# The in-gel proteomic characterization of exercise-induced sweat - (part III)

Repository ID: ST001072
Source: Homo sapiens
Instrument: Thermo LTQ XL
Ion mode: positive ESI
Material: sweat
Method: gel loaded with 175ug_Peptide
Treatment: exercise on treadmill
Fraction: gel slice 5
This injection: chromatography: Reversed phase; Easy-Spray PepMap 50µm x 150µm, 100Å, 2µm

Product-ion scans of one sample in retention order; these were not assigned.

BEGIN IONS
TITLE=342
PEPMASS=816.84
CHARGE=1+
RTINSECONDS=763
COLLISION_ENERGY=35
430.82 21
544.99 33
679.96 29
680.90 98
698.73 10
702.18 52
702.95 67
722.86 54
753.33 13
780.88 20
798.08 45
798.79 100
799.71 12
816.80 24
END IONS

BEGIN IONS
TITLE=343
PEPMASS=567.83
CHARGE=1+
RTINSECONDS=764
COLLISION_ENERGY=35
430.90 100
432.02 26
452.77 41
453.90 11
472.94 27
473.81 21
482.96 11
491.40 4
509.90 5
531.55 4
548.83 39
549.80 88
550.87 5
567.70 13
END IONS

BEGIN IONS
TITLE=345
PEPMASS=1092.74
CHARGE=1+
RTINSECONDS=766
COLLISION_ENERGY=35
826.72 7
862.40 5
954.36 5
955.98 56
956.78 100
962.73 5
973.50 5
977.64 7
978.61 26
997.99 6
998.69 27
1073.86 10
1074.70 15
1092.45 7
END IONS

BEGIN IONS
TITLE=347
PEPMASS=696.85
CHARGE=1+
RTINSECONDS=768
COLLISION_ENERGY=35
560.84 100
582.84 7
602.83 13
678.04 2
678.79 9
END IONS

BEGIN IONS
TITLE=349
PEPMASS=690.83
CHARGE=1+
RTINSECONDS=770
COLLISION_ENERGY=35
552.86 2
554.15 5
554.87 22
571.75 5
572.59 2
576.13 10
577.04 7
596.77 100
604.89 3
613.67 3
614.41 5
672.08 11
672.88 26
690.73 4
END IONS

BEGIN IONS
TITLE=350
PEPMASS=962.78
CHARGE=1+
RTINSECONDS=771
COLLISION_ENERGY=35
690.87 3
826.12 10
826.74 100
848.90 4
866.49 3
868.19 5
868.81 11
943.92 2
944.74 7
END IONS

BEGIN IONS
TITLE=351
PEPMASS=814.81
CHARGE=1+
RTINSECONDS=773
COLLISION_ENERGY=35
542.85 7
677.81 17
678.82 52
699.74 24
700.69 96
718.83 11
720.24 16
720.95 16
767.59 8
778.84 7
794.96 8
795.83 24
796.69 100
814.71 8
END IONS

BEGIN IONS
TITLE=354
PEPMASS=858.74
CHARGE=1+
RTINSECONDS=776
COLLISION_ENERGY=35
576.82 10
721.84 44
722.70 68
743.80 51
744.83 85
761.70 10
762.79 18
763.76 12
764.71 65
794.95 10
822.78 13
839.70 92
840.68 100
858.69 18
END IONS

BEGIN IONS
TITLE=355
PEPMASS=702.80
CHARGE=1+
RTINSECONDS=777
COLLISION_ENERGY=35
295.03 14
430.95 12
566.06 47
566.97 83
587.88 24
588.85 55
607.80 15
608.76 87
626.78 11
657.90 9
666.80 8
684.05 47
684.73 100
702.86 19
END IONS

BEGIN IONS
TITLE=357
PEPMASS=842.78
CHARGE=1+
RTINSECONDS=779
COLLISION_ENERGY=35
560.91 49
705.90 43
706.80 61
710.63 7
727.90 49
728.84 63
747.87 15
748.79 26
796.68 10
806.30 12
823.05 9
823.75 33
824.67 100
842.79 11
END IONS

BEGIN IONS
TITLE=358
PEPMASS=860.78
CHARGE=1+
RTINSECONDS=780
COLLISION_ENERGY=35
723.11 9
723.83 44
724.73 67
745.78 70
746.70 67
764.63 9
765.87 23
766.66 31
775.90 10
814.75 11
841.19 18
841.94 49
842.74 100
860.76 21
END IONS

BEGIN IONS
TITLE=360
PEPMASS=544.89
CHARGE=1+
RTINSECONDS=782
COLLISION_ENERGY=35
158.96 13
408.97 4
430.77 19
449.84 4
450.84 23
451.96 2
467.99 2
469.01 3
500.83 5
508.96 8
525.21 3
526.72 100
527.75 7
544.81 17
END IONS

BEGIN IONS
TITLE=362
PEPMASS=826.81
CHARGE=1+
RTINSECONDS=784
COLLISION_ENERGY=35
560.89 5
689.89 18
690.80 100
707.92 5
708.77 4
711.95 14
712.87 22
729.82 4
732.74 27
780.61 3
790.85 3
807.97 19
808.74 26
826.54 6
END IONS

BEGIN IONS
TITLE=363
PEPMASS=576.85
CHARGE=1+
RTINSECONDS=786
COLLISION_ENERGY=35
439.77 10
441.01 26
461.75 13
462.76 36
480.06 5
480.83 5
482.00 5
482.86 29
500.45 5
540.95 4
557.21 9
558.72 100
559.76 14
576.56 15
END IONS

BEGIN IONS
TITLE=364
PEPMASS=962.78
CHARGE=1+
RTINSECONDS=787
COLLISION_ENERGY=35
560.89 3
826.07 11
826.83 100
844.53 3
847.87 2
848.72 6
868.62 12
886.88 2
942.52 2
944.61 5
END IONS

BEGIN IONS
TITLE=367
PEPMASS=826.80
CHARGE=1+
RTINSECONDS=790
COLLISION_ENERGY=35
560.89 6
689.68 23
690.82 100
707.73 7
708.41 6
711.89 13
712.81 27
730.22 7
732.26 12
732.94 20
807.83 16
808.72 33
809.63 3
826.84 6
END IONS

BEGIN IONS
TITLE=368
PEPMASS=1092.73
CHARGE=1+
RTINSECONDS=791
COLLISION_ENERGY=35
819.90 8
826.81 11
862.62 5
955.69 29
956.67 100
974.43 13
976.47 8
977.53 13
978.59 25
998.26 9
998.87 21
1046.24 6
1074.10 17
1092.54 5
END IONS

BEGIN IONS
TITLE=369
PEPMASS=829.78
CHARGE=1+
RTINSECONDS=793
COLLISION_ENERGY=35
557.26 8
692.82 48
693.83 38
714.85 48
715.82 52
733.43 11
734.57 10
735.29 12
735.93 25
765.61 9
793.67 11
810.72 100
811.63 91
829.78 20
END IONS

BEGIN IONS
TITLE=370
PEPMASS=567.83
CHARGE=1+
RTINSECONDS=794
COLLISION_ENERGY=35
430.80 100
431.88 28
452.86 26
453.91 16
472.83 15
473.82 21
483.11 13
490.49 5
522.16 4
523.87 5
531.66 8
548.94 48
549.83 96
567.93 15
END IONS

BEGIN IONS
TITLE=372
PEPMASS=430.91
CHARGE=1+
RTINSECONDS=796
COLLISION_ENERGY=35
158.92 100
294.97 23
317.05 2
336.85 33
341.07 2
342.09 6
343.05 4
411.76 6
412.82 19
431.01 3
END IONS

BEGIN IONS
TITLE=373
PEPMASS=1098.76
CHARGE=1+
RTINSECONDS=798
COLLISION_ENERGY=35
690.82 9
826.76 21
962.17 54
962.86 100
984.02 15
984.71 6
1003.71 3
1004.57 9
1022.87 3
1051.62 3
1052.85 4
1079.11 3
1079.95 8
1080.63 7
END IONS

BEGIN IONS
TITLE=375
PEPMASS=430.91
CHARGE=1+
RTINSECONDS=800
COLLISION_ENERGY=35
158.96 100
294.98 19
316.94 2
336.23 4
336.95 29
340.79 2
342.04 6
342.94 3
412.08 7
412.93 17
430.87 3
END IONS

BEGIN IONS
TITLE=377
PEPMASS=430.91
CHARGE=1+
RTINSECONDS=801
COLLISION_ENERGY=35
158.88 100
294.86 19
317.15 3
336.23 4
336.95 30
341.00 2
342.01 6
343.05 2
412.07 6
412.83 13
430.89 2
END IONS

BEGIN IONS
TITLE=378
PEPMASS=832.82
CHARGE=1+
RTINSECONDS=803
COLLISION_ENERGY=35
424.92 6
430.90 4
560.89 15
696.11 14
696.77 100
718.12 7
718.91 17
736.66 3
738.60 23
796.75 3
813.76 8
814.69 19
832.73 2
END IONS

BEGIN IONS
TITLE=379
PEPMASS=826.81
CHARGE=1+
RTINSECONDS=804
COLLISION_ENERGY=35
560.97 4
689.70 15
690.80 100
707.33 6
708.41 7
712.00 12
712.86 24
730.67 3
732.02 7
732.87 26
790.87 4
807.83 20
808.78 29
826.72 6
END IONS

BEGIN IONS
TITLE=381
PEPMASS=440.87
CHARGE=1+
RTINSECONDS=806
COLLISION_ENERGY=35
158.95 28
303.92 3
304.85 5
325.89 14
327.08 8
345.88 6
346.84 17
354.90 5
404.77 4
420.82 4
421.90 51
422.88 100
423.73 7
440.77 7
END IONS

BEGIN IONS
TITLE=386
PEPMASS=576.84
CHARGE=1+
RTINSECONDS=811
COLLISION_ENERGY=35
439.82 12
440.86 20
462.06 14
463.02 38
480.51 4
481.86 11
482.92 55
500.36 8
540.90 8
556.86 10
558.10 32
558.87 100
559.85 5
576.89 13
END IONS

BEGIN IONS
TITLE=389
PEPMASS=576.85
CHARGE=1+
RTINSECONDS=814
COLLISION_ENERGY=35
373.96 4
439.90 12
441.00 17
462.30 8
463.01 29
480.93 6
481.90 9
482.89 33
530.84 4
539.81 4
557.18 6
558.68 100
559.56 6
576.97 7
END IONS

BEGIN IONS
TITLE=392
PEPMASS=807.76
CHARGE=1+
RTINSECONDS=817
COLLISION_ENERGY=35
670.80 36
671.86 53
692.67 24
693.78 94
711.64 19
712.68 17
713.73 22
744.74 9
748.85 7
761.62 14
771.94 12
788.82 44
789.71 100
807.61 16
END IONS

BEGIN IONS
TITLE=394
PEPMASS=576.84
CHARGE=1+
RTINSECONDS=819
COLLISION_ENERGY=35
439.73 7
440.87 19
461.78 19
462.90 35
481.09 6
481.97 15
482.83 36
491.97 5
540.72 8
556.46 5
557.91 23
558.85 100
559.90 11
576.66 13
END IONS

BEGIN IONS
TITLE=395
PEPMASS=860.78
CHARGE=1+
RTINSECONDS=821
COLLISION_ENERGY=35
588.85 9
723.90 30
724.83 50
742.20 7
745.65 47
746.66 96
763.70 14
764.62 9
765.73 14
766.69 31
824.94 9
841.87 30
842.65 100
843.73 12
END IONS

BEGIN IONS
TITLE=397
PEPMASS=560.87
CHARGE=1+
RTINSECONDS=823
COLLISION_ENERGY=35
424.22 9
424.98 37
446.09 6
447.00 17
466.13 13
466.84 55
488.20 6
524.27 6
525.07 8
540.93 9
541.92 38
542.82 100
543.80 12
560.72 15
END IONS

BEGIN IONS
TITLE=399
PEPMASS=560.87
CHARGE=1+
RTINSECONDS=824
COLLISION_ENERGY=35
158.97 11
424.19 14
425.00 35
446.12 9
446.98 13
466.75 75
484.50 8
488.76 5
524.77 10
540.79 10
541.97 32
542.87 100
543.94 7
560.64 18
END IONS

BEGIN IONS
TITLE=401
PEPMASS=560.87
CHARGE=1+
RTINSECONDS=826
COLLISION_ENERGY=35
158.88 8
424.46 24
425.13 17
446.12 5
446.91 19
465.85 8
466.87 78
516.83 9
524.78 13
540.71 7
542.06 36
542.87 100
543.86 6
560.82 14
END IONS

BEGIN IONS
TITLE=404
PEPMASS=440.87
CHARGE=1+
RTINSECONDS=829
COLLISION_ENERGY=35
158.98 33
303.89 6
304.89 5
325.88 15
346.90 25
361.03 4
395.06 7
396.19 4
403.94 4
420.25 4
421.84 81
422.87 100
423.91 14
440.90 15
END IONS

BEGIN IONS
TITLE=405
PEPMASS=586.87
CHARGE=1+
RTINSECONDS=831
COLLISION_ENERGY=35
450.13 5
451.10 16
472.75 17
492.82 55
493.79 4
524.06 6
529.00 3
541.05 3
542.63 6
550.74 13
568.00 16
568.81 100
569.92 10
586.70 17
END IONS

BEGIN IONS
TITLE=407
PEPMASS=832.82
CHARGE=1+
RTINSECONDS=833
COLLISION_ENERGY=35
424.96 5
430.89 3
560.45 4
561.05 12
696.13 17
696.83 100
718.02 12
718.86 19
738.10 5
738.86 15
796.42 5
813.88 9
814.68 26
832.91 4
END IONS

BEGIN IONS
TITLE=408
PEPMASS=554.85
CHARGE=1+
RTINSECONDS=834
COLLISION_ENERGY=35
418.30 7
419.05 15
423.19 6
439.79 9
440.82 18
460.86 67
509.91 6
518.39 9
534.17 5
534.86 7
536.17 40
536.93 100
537.85 10
554.68 16
END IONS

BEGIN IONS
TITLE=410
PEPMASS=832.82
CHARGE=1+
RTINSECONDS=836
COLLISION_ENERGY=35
424.95 7
431.05 3
560.97 14
696.12 15
696.83 100
717.43 4
718.14 4
718.87 26
738.21 6
738.85 17
786.73 3
796.75 3
814.04 13
814.77 31
END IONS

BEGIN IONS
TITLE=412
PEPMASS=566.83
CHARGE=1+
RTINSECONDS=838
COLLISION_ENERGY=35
430.30 22
431.04 100
452.96 30
472.34 19
473.06 29
481.85 3
528.80 4
530.78 7
547.17 5
547.92 17
548.85 94
549.73 11
566.46 14
567.18 5
END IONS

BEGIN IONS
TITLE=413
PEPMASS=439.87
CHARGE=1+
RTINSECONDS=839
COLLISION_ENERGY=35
303.00 11
304.00 5
324.93 13
325.96 20
344.78 20
345.92 13
379.00 6
395.24 8
396.08 6
419.31 3
420.95 54
421.95 100
422.95 16
439.85 25
END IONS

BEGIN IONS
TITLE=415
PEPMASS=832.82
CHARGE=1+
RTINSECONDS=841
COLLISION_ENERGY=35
424.88 6
430.84 6
560.84 11
696.21 39
696.92 100
718.11 15
718.95 22
736.55 5
737.93 5
738.70 21
796.61 5
813.78 10
814.65 34
832.66 4
END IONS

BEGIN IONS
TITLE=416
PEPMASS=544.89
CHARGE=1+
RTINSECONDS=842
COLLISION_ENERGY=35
158.98 11
408.95 12
430.21 6
430.99 26
449.62 6
450.77 41
468.57 7
498.59 6
508.65 10
524.82 7
526.24 24
526.88 100
528.01 13
544.66 16
END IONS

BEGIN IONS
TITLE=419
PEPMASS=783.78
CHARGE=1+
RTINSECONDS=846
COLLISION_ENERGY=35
646.69 60
647.82 82
668.90 73
669.74 67
687.56 16
688.60 11
689.65 64
719.67 9
737.15 9
738.07 13
747.71 14
764.80 70
765.73 100
766.82 10
END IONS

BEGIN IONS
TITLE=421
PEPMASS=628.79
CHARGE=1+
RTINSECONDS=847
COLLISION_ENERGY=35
424.87 34
491.30 21
492.17 29
514.05 41
514.81 27
531.99 15
533.26 18
533.98 29
534.82 82
552.79 17
609.85 100
610.80 87
611.72 23
628.79 17
END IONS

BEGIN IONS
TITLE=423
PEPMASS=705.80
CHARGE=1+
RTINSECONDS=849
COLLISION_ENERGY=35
569.10 31
569.97 62
590.74 28
591.72 36
610.87 27
611.92 75
620.83 28
629.83 10
651.77 12
668.56 14
669.95 14
686.90 65
687.74 100
705.73 14
END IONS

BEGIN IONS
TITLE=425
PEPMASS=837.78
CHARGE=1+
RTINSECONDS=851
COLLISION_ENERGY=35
700.81 67
701.83 40
722.69 39
723.70 58
740.53 7
741.53 18
742.74 20
743.68 36
774.92 8
791.73 7
801.60 12
818.63 49
819.67 100
837.73 14
END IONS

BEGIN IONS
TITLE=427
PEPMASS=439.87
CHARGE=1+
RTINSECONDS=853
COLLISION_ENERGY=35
302.97 8
304.00 6
325.17 10
325.97 31
344.88 22
346.05 15
363.67 5
395.83 6
403.67 6
420.32 15
421.03 70
421.91 100
423.01 14
439.72 16
END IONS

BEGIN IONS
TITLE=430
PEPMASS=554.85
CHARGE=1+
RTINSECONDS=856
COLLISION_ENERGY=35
418.90 21
439.75 14
440.86 25
458.94 6
460.05 14
460.94 56
478.60 7
482.74 5
518.86 7
534.92 11
536.18 65
536.89 100
537.83 15
554.80 14
END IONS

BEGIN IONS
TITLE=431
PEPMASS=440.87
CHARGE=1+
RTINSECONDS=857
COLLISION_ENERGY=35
158.94 18
304.92 3
311.43 3
325.86 17
345.98 7
346.92 16
396.85 6
403.07 3
404.28 3
421.14 10
421.98 62
422.85 100
423.78 12
440.90 12
END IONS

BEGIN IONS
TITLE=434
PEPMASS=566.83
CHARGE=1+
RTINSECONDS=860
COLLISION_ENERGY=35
430.34 13
430.98 100
451.84 4
452.81 31
472.80 49
490.85 4
507.12 2
522.71 3
528.69 3
547.08 4
548.11 17
548.89 94
549.86 7
566.71 13
END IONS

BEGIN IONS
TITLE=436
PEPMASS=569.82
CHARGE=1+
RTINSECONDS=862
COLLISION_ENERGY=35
432.87 14
433.84 7
454.86 35
455.98 16
473.09 11
474.89 15
475.81 22
523.76 5
533.10 5
533.85 7
550.91 44
551.78 100
552.77 13
569.84 23
END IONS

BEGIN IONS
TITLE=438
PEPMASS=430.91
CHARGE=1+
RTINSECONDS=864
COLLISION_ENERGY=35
158.99 100
164.90 3
294.99 31
316.96 5
336.24 8
336.97 64
341.09 3
342.04 10
343.14 7
411.97 8
412.88 37
430.80 5
END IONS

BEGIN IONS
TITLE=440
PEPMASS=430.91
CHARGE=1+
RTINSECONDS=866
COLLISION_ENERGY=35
158.98 100
294.38 3
295.02 19
316.24 2
316.93 5
336.87 68
341.11 6
342.15 8
343.11 6
411.85 8
412.84 33
430.79 9
END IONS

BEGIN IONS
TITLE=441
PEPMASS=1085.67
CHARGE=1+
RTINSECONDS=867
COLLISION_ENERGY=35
681.32 8
812.58 27
948.71 80
949.70 100
968.09 8
970.55 66
971.66 64
989.47 14
991.04 32
1000.58 10
1039.81 13
1049.46 16
1066.78 28
1067.64 42
END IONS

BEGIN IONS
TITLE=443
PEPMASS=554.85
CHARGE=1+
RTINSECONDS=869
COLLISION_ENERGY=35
417.75 8
418.81 13
440.05 7
441.08 19
459.64 7
460.82 68
478.72 12
508.99 7
518.84 10
534.76 10
536.01 31
536.94 100
537.86 13
554.51 20
END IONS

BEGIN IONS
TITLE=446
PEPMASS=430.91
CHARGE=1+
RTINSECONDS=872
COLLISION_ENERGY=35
158.86 100
294.25 2
294.86 26
316.85 6
336.82 82
341.01 4
342.15 12
343.14 6
411.92 11
412.84 35
413.83 3
430.88 4
END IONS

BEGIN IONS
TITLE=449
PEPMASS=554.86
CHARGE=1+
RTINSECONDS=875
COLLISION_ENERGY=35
418.76 37
440.12 10
440.86 26
460.01 20
460.95 73
478.86 25
510.63 14
516.81 11
518.77 19
534.47 11
536.13 50
536.85 100
538.02 20
554.68 23
END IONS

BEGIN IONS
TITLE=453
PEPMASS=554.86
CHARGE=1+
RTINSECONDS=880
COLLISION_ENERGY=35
418.88 9
439.93 10
440.93 25
459.99 10
460.76 68
477.99 14
478.76 11
508.73 7
518.71 17
534.91 11
536.26 55
536.90 100
537.88 13
554.72 22
END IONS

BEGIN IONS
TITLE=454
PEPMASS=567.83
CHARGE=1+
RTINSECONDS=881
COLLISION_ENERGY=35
430.80 75
431.88 15
453.00 23
453.99 8
472.99 27
473.90 16
523.00 5
523.75 4
531.70 7
548.71 29
549.77 100
550.73 9
566.21 4
567.76 6
END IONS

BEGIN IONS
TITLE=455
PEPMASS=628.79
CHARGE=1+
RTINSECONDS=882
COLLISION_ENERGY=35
425.03 13
491.86 15
492.84 25
513.82 30
514.84 33
533.19 16
534.59 100
543.02 10
592.83 17
608.99 14
609.82 72
610.82 72
611.66 9
628.93 12
END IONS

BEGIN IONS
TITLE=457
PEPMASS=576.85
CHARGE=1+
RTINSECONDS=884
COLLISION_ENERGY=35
439.87 7
440.92 11
462.83 29
481.87 9
482.86 20
496.23 6
499.94 5
500.90 5
532.07 5
540.62 10
557.85 13
558.77 100
559.83 11
576.70 13
END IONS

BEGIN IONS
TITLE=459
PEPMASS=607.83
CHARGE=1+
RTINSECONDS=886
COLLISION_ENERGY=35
470.98 31
471.93 14
474.97 9
492.84 27
493.86 13
512.71 36
513.76 28
531.72 11
571.39 17
588.05 9
588.77 81
589.74 100
590.72 18
607.83 16
END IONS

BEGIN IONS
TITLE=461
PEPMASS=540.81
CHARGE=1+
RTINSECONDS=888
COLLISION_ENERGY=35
404.09 11
404.88 25
425.98 6
426.79 10
446.21 16
446.98 27
494.62 5
504.05 6
504.92 8
520.79 6
521.83 49
522.82 100
523.79 17
540.67 20
END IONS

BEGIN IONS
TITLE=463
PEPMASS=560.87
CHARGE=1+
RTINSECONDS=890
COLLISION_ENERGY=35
158.89 8
424.96 27
446.84 14
466.10 17
466.92 94
515.18 8
520.04 8
524.99 8
541.84 21
542.75 100
543.78 11
544.52 6
560.52 7
561.14 10
END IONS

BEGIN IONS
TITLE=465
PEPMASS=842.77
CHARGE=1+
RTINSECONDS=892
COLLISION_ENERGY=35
560.95 50
705.82 39
706.79 70
727.94 62
728.77 81
746.00 10
748.13 21
748.81 35
798.81 9
806.75 18
823.15 23
823.89 40
824.67 100
825.48 14
END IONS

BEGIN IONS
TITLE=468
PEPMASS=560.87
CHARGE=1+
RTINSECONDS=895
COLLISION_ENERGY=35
158.96 7
424.26 11
424.88 23
446.98 16
465.69 7
466.80 69
484.50 13
515.06 6
524.73 17
541.21 10
542.14 25
542.83 100
543.97 17
560.62 30
END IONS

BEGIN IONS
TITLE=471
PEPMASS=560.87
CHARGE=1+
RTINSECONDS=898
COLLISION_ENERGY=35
158.97 8
424.07 9
425.06 30
446.98 13
465.73 23
466.88 78
483.81 7
523.00 9
524.77 14
540.80 9
541.93 24
542.78 100
543.70 18
560.75 11
END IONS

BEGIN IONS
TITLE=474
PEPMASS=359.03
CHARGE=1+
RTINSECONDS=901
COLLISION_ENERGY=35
222.89 3
264.97 6
268.98 2
270.02 4
278.97 3
313.16 2
317.75 3
322.90 2
327.02 3
338.88 6
340.19 11
340.93 100
341.95 8
358.97 12
END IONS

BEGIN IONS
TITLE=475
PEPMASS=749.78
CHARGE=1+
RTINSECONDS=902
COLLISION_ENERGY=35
612.88 45
613.94 49
617.60 8
635.03 30
635.88 50
654.72 12
655.77 61
673.50 8
711.84 7
713.76 9
730.76 25
731.71 100
732.74 11
749.77 11
END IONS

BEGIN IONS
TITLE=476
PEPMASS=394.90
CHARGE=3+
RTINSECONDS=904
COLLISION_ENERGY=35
258.96 4
262.90 5
280.93 99
298.84 35
300.74 37
321.93 3
356.84 3
358.58 4
359.19 4
374.82 10
375.90 31
376.93 100
377.94 6
394.87 9
END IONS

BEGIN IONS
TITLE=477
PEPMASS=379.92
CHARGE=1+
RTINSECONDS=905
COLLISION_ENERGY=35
165.07 8
244.04 21
265.07 12
265.86 14
283.04 25
285.84 71
300.94 10
336.16 8
349.39 8
359.88 9
360.88 76
361.92 100
362.91 27
379.92 8
END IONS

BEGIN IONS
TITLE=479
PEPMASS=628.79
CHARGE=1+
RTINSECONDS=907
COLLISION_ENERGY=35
424.95 22
491.98 27
493.01 14
513.84 29
514.79 21
533.75 15
534.86 63
565.10 10
592.00 11
592.83 15
607.75 9
609.83 100
610.79 95
628.68 14
END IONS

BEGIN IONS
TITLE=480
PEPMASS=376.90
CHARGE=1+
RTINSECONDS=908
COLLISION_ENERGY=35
240.90 2
262.74 3
280.83 52
282.93 9
298.85 16
338.86 4
340.88 4
356.89 5
358.38 19
358.99 100
359.87 4
376.75 9
END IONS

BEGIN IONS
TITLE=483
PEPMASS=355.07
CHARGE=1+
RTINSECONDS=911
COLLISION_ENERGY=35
261.01 4
266.98 100
284.93 14
336.79 31
337.89 6
339.13 5
354.90 3
END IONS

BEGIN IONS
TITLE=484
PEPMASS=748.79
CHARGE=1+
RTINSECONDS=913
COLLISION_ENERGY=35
611.94 34
612.83 89
633.90 43
634.80 56
652.77 13
654.07 23
654.84 60
712.82 18
727.65 14
728.71 18
729.76 51
730.78 100
731.97 14
748.59 29
END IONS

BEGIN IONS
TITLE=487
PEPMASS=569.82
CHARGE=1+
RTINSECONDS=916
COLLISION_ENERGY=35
433.11 21
434.03 7
454.77 36
455.74 12
472.83 9
474.89 11
475.97 24
525.85 6
549.23 5
550.23 5
551.03 44
551.86 100
552.88 14
569.74 23
END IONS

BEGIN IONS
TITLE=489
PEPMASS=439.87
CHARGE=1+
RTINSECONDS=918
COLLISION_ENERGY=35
302.94 6
303.95 4
325.80 12
343.65 5
344.85 10
345.77 9
346.83 4
402.95 3
403.90 4
419.05 3
420.92 52
421.88 100
422.93 17
439.61 15
END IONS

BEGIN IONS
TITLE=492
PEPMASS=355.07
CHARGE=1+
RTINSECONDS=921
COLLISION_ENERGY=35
260.95 4
267.02 100
284.88 14
336.89 29
337.89 3
338.98 6
354.78 5
END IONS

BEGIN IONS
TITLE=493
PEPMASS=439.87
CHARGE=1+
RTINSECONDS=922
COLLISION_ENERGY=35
325.16 6
325.97 23
342.78 4
344.86 15
345.92 23
354.61 4
395.99 5
403.25 4
404.05 6
419.02 4
420.81 46
421.82 100
422.81 9
439.87 23
END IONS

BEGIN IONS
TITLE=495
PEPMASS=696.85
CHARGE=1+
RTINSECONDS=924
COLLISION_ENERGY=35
560.90 100
582.10 6
582.97 17
600.66 4
602.05 4
602.75 23
620.64 4
650.83 4
678.12 11
678.78 25
679.74 6
696.92 3
END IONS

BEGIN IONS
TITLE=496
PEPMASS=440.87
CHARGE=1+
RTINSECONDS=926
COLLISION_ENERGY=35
158.94 21
304.34 5
325.87 11
345.91 9
346.81 15
399.89 4
403.93 4
404.91 9
420.98 15
421.82 57
422.76 100
423.90 16
439.16 5
441.01 12
END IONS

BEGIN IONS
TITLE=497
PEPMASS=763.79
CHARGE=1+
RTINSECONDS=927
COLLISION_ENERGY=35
626.80 34
627.86 21
648.70 35
649.68 55
667.76 12
668.77 21
669.70 26
688.75 9
719.06 9
727.72 17
744.13 11
744.74 41
745.70 100
746.55 21
END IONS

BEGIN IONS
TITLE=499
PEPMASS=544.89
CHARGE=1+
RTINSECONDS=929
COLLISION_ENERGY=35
158.95 8
408.74 6
429.98 6
430.95 21
448.75 3
450.26 7
450.91 33
468.53 5
506.84 3
508.74 7
525.00 6
526.74 100
527.81 13
544.91 5
END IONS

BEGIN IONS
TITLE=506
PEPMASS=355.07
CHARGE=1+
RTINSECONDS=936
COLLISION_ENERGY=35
260.97 4
267.07 100
284.88 10
334.94 2
336.82 31
337.92 5
339.00 2
354.86 7
END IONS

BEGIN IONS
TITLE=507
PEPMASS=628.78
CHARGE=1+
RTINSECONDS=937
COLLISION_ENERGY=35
424.80 34
491.38 14
492.26 20
493.06 13
513.82 63
514.98 25
533.91 34
534.83 62
582.79 18
592.04 21
592.91 14
609.80 100
610.78 96
611.73 17
END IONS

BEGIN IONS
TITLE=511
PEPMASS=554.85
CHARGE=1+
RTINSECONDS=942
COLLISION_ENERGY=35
418.07 5
419.06 13
439.83 4
440.78 12
459.87 10
460.93 53
496.27 6
510.82 8
518.10 5
518.81 4
536.05 33
536.88 100
537.74 14
555.04 10
END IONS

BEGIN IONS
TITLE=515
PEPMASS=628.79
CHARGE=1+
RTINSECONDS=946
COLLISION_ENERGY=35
424.95 29
491.90 19
492.91 18
513.87 18
514.83 25
532.66 11
533.74 22
534.78 60
584.99 11
591.59 16
592.89 22
609.79 81
610.75 100
628.78 22
END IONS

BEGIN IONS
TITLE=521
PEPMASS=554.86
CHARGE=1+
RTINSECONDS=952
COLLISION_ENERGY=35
418.91 5
440.90 22
458.00 4
460.21 12
460.97 49
478.55 6
510.13 6
510.98 4
518.88 10
534.56 10
535.43 6
536.65 100
537.65 20
554.92 4
END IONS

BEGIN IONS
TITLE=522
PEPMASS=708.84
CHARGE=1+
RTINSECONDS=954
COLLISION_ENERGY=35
572.85 55
593.91 36
594.78 67
612.71 15
614.12 17
614.86 88
632.63 13
662.86 18
665.01 16
671.88 15
672.83 17
690.24 72
690.86 100
691.67 19
END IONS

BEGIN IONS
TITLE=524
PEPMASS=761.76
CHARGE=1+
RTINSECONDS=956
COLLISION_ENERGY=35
624.88 53
625.77 41
646.85 65
647.81 82
665.79 21
666.71 17
667.69 43
715.89 18
725.74 15
741.19 28
742.17 22
742.95 100
743.82 63
744.56 22
END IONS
